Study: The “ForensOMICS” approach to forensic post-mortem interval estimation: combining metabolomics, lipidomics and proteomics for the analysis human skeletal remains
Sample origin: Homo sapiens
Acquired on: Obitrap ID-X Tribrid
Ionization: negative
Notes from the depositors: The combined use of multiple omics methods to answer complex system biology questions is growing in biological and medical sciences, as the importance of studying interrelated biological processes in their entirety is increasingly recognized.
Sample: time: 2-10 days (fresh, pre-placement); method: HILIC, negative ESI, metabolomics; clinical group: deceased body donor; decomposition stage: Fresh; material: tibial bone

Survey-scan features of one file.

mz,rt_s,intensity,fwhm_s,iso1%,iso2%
991.636,674,4.1e4,19,-,-
626.794,674,3.3e4,30,-,-
594.836,674,3.1e4,51,-,-
1046.699,674,3.1e4,18,-,-
1062.828,674,3.0e4,12,-,-
634.819,675,3.8e4,65,-,-
482.331,676,8.5e4,51,-,-
370.242,676,5.5e4,78,-,-
786.839,676,3.9e4,34,-,-
1049.797,676,3.0e4,22,-,-
895.578,676,5.0e4,80,-,-
570.836,676,3.7e4,20,-,-
909.677,677,1.5e5,27,-,-
955.648,677,1.4e5,91,-,-
822.610,677,1.2e5,49,-,-
875.610,677,8.7e4,54,-,-
894.649,677,7.3e4,28,-,-
946.647,677,6.4e4,19,-,-
987.692,677,4.6e4,15,-,-
824.617,677,3.9e4,40,-,-
1091.843,677,3.4e4,15,-,-
799.591,677,5.7e4,36,50,-
871.630,677,4.6e4,21,-,-
936.696,677,3.7e4,18,75,52
857.556,677,3.1e4,21,-,-
510.879,678,1.3e5,82,-,-
820.736,678,1.1e5,5,69,-
576.861,678,7.9e4,85,-,-
810.708,678,4.3e4,5,83,59
990.792,678,3.0e4,49,-,-
441.279,679,4.2e4,28,-,-
439.281,679,1.1e5,47,-,-
836.723,679,1.1e5,6,75,51
698.794,679,3.6e4,74,-,-
856.559,679,3.3e4,44,-,-
1092.846,679,3.0e4,20,-,-
368.245,680,1.4e5,79,-,-
834.755,680,4.0e4,10,61,-
947.649,680,3.7e4,7,-,-
808.736,680,3.5e4,6,-,-
